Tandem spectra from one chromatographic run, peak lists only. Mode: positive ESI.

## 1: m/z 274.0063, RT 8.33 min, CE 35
257.1525 42
256.1006 53
253.9325 9
251.0219 13
249.9612 8
232.9127 100
230.9590 17
230.1116 30
229.2150 14
217.0987 14
215.0704 16
212.0174 12
202.1585 10
200.9682 25
191.9398 18
174.9649 13
159.1941 7
148.0630 17
134.9453 12
132.9709 15

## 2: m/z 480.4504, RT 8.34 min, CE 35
464.2515 28
462.4598 22
448.0376 36
439.7296 31
438.8650 14
434.0988 100
426.0168 32
416.8481 7
389.0515 29
342.0758 34
319.0613 18

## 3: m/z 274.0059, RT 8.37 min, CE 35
259.0043 15
257.9060 6
257.0479 15
255.8162 92
251.7898 8
245.2594 9
232.8971 100
229.7750 47
228.0939 39
211.2188 13
203.9341 41
191.0342 12
185.0306 23
163.1452 15
161.1344 6
145.0901 7
136.8720 8
107.0094 8

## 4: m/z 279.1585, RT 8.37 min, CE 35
261.1705 22
243.0418 5
237.8647 15
235.0046 4
232.9094 6
221.1168 4
204.8511 100
203.1686 3
201.0547 3
167.0473 12
148.9385 41
121.0686 3

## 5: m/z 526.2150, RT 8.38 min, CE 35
507.7324 100
485.9386 9
479.9254 26
467.2213 45
437.0927 9
346.1950 6
198.2151 11

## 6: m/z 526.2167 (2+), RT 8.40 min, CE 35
510.9879 100
508.0101 88
501.9217 23
485.8397 39
428.0406 16
426.4024 34
277.1762 32

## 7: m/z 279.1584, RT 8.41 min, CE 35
261.1577 10
233.0974 5
223.1734 3
221.0770 4
204.9132 100
192.8973 4
166.9490 8
162.9959 4
148.9795 31

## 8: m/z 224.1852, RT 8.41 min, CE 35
208.0134 28
207.0824 100
206.1064 10
203.8210 5
200.8783 3
182.8537 85
178.0079 5

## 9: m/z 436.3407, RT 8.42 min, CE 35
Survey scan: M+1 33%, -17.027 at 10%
418.9467 8
391.8366 100

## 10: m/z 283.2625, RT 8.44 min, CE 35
267.9577 3
267.0490 12
265.2100 100
247.3023 48
241.7943 6
177.1471 8
163.1875 11
149.0876 13
137.1695 5
135.0337 14
125.1429 3
123.0477 13
121.0002 8
109.0124 13
97.0473 7
94.9996 21
90.9209 3
82.9586 5

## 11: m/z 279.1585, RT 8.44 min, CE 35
261.2231 18
243.0955 4
237.9686 6
237.0052 5
233.1862 4
221.1071 4
204.8658 100
167.0490 10
148.8943 31

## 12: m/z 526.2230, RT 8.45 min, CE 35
509.0793 67
507.2922 100
490.7385 43
463.4658 60
453.8588 50
445.7735 33

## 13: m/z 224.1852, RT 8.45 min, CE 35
208.0418 23
207.0077 100
182.8508 84
178.0469 5

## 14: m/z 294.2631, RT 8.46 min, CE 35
276.0229 7
253.2158 5
249.0577 100

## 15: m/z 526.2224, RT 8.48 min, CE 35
496.1048 80
479.9531 100
467.3192 33
454.8260 43
342.0776 57

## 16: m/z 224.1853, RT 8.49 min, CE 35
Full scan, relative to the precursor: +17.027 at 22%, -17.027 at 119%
209.8405 4
207.9798 21
207.0365 100
182.8263 80
177.9979 7

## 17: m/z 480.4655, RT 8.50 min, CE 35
463.1355 37
462.1172 100
438.9041 46
436.9322 14
435.4895 37
433.9777 27
381.8728 18
367.8403 10
350.1022 58
311.1763 21
306.0275 23

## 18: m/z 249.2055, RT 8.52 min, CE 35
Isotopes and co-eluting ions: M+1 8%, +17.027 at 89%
231.0062 9
203.0238 4
174.9585 9
173.1262 100
116.8972 12
115.0187 30

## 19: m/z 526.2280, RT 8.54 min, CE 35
509.4537 10
508.6920 100
507.4122 49
502.8289 69
484.5842 17
483.9478 36
481.8719 19
467.2373 16
428.2086 12
388.0945 15
355.0287 15
305.9084 11

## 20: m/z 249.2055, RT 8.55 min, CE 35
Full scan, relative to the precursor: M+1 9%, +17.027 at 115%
230.9400 7
193.0533 3
174.9826 5
172.9299 100
116.9149 13
115.0304 22
100.9928 5

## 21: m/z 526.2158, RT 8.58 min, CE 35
485.8486 74
463.6389 100
365.9639 61
199.4672 97

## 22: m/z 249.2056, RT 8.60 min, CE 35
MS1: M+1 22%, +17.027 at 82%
230.9913 8
193.0128 4
174.9720 6
172.9761 100
116.9217 16
100.9574 4

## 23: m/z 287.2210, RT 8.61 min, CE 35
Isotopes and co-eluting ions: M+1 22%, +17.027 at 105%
270.1094 9
269.2133 100
255.9828 13
245.9813 19
243.1293 30
240.2000 11
238.7382 9
231.0934 25
227.9744 12
224.9654 59
222.8645 22
213.1350 15
207.0471 14
203.1232 29
200.9069 14
199.0356 88
175.0039 93
162.9272 31
160.9402 24
159.7964 11
149.0663 17
124.9943 29

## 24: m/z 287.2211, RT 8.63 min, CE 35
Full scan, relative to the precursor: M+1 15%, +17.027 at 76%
269.9602 19
268.9782 73
251.1981 21
245.9443 26
243.8849 16
230.9677 20
228.0219 6
226.9812 7
225.1983 36
222.8073 37
217.1936 47
213.0601 13
207.0853 12
203.0166 15
201.1374 6
199.1025 22
189.0368 20
186.9480 48
174.9154 100
161.0858 5
125.0352 27
119.0427 12

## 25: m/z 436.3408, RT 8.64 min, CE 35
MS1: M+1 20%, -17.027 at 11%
390.9258 100
148.9782 3

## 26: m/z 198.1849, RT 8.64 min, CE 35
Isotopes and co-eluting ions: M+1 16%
180.0424 21
139.1072 14
135.1296 13
128.0226 27
125.0860 22
123.0616 12
121.0555 59
114.0649 29
110.9542 46
107.0486 58
99.9627 37
97.0384 98
94.9656 58
92.9759 48
86.0042 22
83.0132 100
81.0069 53
78.9956 22
71.9797 22
71.0011 13
68.9899 54
66.9770 13

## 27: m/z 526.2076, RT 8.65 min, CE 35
509.9479 90
508.8647 55
507.8495 81
502.4481 55
485.2082 58
481.5687 82
470.7808 100
398.3259 48
397.0366 48
295.0140 78
269.8901 58

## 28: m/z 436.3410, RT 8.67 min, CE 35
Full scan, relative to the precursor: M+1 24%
391.0968 100
390.4807 11
148.9111 3

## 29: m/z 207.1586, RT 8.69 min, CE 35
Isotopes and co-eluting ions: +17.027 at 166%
189.1015 10
160.9773 3
151.0956 100
145.0448 34
133.0903 50
123.1211 4
88.8970 24

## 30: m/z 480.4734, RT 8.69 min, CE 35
462.0107 28
461.3766 100
444.9071 37
439.0734 77
437.7825 50
425.0269 68
421.0182 59
419.1122 44
401.1851 37
347.0193 34
306.1219 100

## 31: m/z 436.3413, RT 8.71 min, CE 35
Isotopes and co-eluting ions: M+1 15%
391.0465 100

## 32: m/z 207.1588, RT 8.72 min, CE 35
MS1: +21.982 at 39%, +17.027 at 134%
189.1143 10
151.0725 100
145.0830 30
132.9961 45
89.0453 20

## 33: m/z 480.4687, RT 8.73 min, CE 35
462.7499 52
461.9781 100
452.7154 18
436.9350 11
433.7160 38
422.0325 12
421.0339 15
355.8718 10
305.8881 9
277.9690 15
269.1733 39
146.0479 11

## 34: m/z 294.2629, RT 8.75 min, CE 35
275.8668 3
252.8116 6
248.9663 100
173.0871 3

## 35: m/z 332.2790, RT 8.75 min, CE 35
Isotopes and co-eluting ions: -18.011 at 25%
314.8634 72
314.1029 64
300.9243 25
297.3225 12
290.9424 34
290.2558 19
287.6891 22
287.0746 100
285.2441 35
283.1483 28
272.9905 18
262.1023 12
261.0654 40
255.9799 14
254.9452 24
254.2608 27
252.0828 45
251.0383 19
229.1424 17
214.1468 14
169.9931 23
141.1791 17

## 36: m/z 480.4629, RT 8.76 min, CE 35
462.0262 100
448.3960 21
445.1674 13
438.9050 21
433.9842 72
432.1377 20
382.0264 50

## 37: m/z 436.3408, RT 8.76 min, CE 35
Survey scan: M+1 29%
419.1389 10
392.0391 100
391.2186 17
390.0609 5
280.0469 4

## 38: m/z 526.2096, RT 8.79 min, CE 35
507.7240 63
496.3317 100

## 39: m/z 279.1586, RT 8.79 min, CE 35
233.0338 4
223.0335 3
221.0741 5
204.8164 100
166.9510 9
149.0479 40

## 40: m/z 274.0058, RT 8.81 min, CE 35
256.9712 38
256.2173 100
245.2468 16
233.8523 20
232.9276 48
229.9169 22
228.0509 83
214.9040 9
211.1130 21
204.1191 22
190.7792 12
185.2122 16
183.9169 21
163.1781 33
149.1044 38
134.1390 11
123.1485 12
119.0253 23

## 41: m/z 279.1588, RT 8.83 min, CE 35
261.2301 14
250.9027 4
238.0497 5
237.1479 4
232.9658 8
223.1115 3
221.1227 7
219.9578 5
218.8755 3
204.9031 100
201.0795 5
166.9717 11
149.0158 34
135.0709 3
95.0270 3

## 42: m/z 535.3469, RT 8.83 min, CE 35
519.3615 100
281.2087 63
267.1098 10

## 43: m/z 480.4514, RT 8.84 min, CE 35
463.8781 74
462.8828 28
450.9793 31
441.1488 18
439.0049 60
434.1438 100
422.3062 15
421.5183 20
398.2188 12
382.2401 23
336.9733 21
317.0448 11
255.1258 9
253.0937 10
200.7729 8

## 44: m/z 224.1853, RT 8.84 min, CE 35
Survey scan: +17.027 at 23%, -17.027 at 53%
207.9992 22
207.0098 100
200.8714 6
182.9194 85
178.0400 6

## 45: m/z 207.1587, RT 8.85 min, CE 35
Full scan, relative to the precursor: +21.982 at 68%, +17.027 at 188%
190.7936 3
189.1290 8
151.0447 100
145.0923 35
133.0349 47
89.0329 22

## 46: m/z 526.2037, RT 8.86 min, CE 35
508.0613 87
479.9293 71
466.8599 100
463.3627 79
425.1936 41
294.0569 46

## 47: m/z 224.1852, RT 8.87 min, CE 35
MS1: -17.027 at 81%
214.9789 3
207.9995 19
207.0031 100
200.7966 7
182.9407 85
177.9557 14
165.0600 3

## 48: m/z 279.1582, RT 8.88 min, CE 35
261.3007 11
237.8027 12
232.8947 4
204.8171 100
166.9476 8
149.0661 28

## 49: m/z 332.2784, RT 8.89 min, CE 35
323.1855 4
314.6594 16
313.8826 100
304.9296 4
290.7649 40
287.2446 8
285.9960 24
272.9081 8
269.1791 13
256.0297 12
254.9896 19
200.0785 4
127.8808 3
98.9205 6

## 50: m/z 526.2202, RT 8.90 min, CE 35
510.3279 59
507.9953 34
490.1028 49
484.8128 7
479.8787 100
477.7637 21
467.0696 45
450.7467 9
383.1732 25
366.9036 10

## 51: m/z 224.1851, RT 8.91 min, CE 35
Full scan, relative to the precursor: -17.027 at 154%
208.0484 21
207.0377 100
200.8529 3
182.8720 74
178.0483 7

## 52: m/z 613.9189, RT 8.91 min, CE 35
595.4670 62
572.5717 100
570.6741 54
567.9861 79
567.2847 27
359.0565 28
358.2013 45
355.3260 94
250.8267 25

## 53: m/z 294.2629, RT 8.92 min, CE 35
276.0959 7
252.9880 4
249.0255 100
173.0392 4

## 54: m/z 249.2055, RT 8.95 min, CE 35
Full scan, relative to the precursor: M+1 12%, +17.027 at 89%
230.8676 11
174.9718 9
173.1200 100
116.9311 13
114.8589 34
100.8590 7

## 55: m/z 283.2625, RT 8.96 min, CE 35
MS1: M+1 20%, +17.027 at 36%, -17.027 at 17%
268.1911 4
267.1170 3
265.2158 100
255.2272 6
247.1529 37
242.0342 3
237.0895 4
227.2545 4
213.1764 4
191.1080 3
177.1835 4
165.0383 3
151.0859 10
149.0613 20
135.0310 14
123.0965 6
120.9858 4
109.0543 13
106.9475 3
96.9969 3
95.0487 20

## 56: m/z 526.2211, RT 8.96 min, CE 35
524.4622 26
509.3146 100
507.8210 27
503.3298 30
489.5372 42
480.9360 38
451.8748 19
411.9714 52
231.8239 42

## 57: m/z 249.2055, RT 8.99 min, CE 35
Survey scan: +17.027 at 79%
231.0392 7
175.0053 7
172.9779 100
116.9774 14
114.9312 32
100.9115 7

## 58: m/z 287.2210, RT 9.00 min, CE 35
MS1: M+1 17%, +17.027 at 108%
270.0328 33
269.0632 87
264.9800 12
245.9436 9
241.0668 23
228.8372 12
226.9990 24
225.0369 100
222.9692 36
215.0703 10
210.2480 13
207.0424 11
199.0489 65
197.9218 9
188.9560 27
186.9454 12
179.0550 16
174.9756 60
161.0990 14
124.9186 21
110.9341 12
109.0770 11

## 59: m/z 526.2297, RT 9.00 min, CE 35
508.2535 100
507.5650 34
502.6038 52
498.8774 19
461.7086 24
433.2245 51
374.1091 51

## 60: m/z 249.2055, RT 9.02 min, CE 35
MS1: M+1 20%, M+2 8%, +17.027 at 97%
231.0228 9
174.9111 8
173.0007 100
116.9064 14
114.9650 27
100.9600 5

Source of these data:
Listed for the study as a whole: Petroselinum crispum, blank sample
Mass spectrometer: LTQ-FT (Thermo Fisher Scientific)
This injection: treatment: greenhouse grown; organism: Petroselinum crispum; tissue: shoot
Study: LC-MS analysis of parsley
